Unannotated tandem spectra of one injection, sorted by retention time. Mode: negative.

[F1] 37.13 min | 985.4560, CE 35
721.5262|1.00
825.0531|0.27
966.4351|0.20
813.1737|0.13

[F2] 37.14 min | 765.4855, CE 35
721.3289|1.00

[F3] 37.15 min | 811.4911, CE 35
753.5901|1.00
591.6964|0.55
462.2577|0.22
714.6442|0.22
791.5837|0.16

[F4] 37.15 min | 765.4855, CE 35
721.4436|1.00
722.3304|0.65

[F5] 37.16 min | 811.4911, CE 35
753.6898|1.00
780.2698|0.58
403.1567|0.43
781.0977|0.32
592.0483|0.21
593.3957|0.19
560.1324|0.14
628.5215|0.14
525.8205|0.13

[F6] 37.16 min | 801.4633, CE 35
721.3503|1.00
765.1641|0.16

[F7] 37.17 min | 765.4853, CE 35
721.3189|1.00

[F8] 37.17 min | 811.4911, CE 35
789.8696|1.00
793.0049|0.72
791.1589|0.64
461.9148|0.56
449.2018|0.55

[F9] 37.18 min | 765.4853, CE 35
721.3792|1.00
722.3929|0.21

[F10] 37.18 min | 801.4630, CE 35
721.2996|1.00
765.0049|0.16

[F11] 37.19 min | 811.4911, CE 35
593.2745|1.00
754.4302|1.00
391.3096|0.54
723.4200|0.36
802.7551|0.36
621.8271|0.36
776.2151|0.33
755.4578|0.31
762.2545|0.26
462.3793|0.26

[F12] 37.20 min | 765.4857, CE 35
721.3809|1.00

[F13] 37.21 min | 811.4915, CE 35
754.0070|1.00
262.2824|0.77
793.6451|0.63
620.8293|0.52
621.6006|0.52
590.0157|0.52
643.1707|0.51
752.9841|0.48
346.1302|0.33

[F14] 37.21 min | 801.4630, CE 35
721.3375|1.00
765.1426|0.13
764.5115|0.03

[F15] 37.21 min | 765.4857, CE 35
722.3699|1.00
721.2343|0.06

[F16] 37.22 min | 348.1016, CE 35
207.0269|1.00
304.1137|0.82

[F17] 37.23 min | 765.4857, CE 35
721.3823|1.00

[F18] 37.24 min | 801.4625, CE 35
721.3936|1.00
765.0157|0.15

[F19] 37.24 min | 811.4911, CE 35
621.9116|1.00
563.2382|0.59
793.2922|0.58
607.6962|0.49
708.0338|0.42
754.2242|0.41
590.3615|0.38
790.5983|0.36
488.1501|0.32
620.9798|0.26
392.9183|0.24
241.1649|0.24
557.3307|0.24

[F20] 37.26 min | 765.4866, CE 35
721.3504|1.00

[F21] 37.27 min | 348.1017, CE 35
207.0531|1.00
304.1053|0.87

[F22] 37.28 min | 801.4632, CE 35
721.3586|1.00
765.0866|0.15

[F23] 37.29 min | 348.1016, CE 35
207.0703|1.00
303.9911|0.81

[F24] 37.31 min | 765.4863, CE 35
721.3367|1.00

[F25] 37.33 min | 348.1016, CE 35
207.0485|1.00
304.0854|0.84

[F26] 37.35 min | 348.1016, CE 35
207.0539|1.00
304.0572|0.85

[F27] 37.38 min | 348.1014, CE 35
207.0869|1.00
304.0749|0.81

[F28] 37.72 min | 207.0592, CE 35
173.1510|1.00
74.0753|0.44
189.1136|0.11
161.0305|0.08

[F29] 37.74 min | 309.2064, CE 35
291.1661|1.00
171.0665|0.28
201.1800|0.13
273.2074|0.09
197.1376|0.05

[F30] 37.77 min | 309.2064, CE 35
291.1790|1.00
171.1651|0.24
201.1613|0.11
273.2450|0.08
197.1958|0.03

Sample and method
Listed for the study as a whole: Jatropha curcas, blank sample
Mass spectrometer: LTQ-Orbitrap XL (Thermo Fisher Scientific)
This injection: tissue: fruit; isolate: KDRI2022_SE15_JC0001; dev stage: stage 1 (female flower-buds)
Data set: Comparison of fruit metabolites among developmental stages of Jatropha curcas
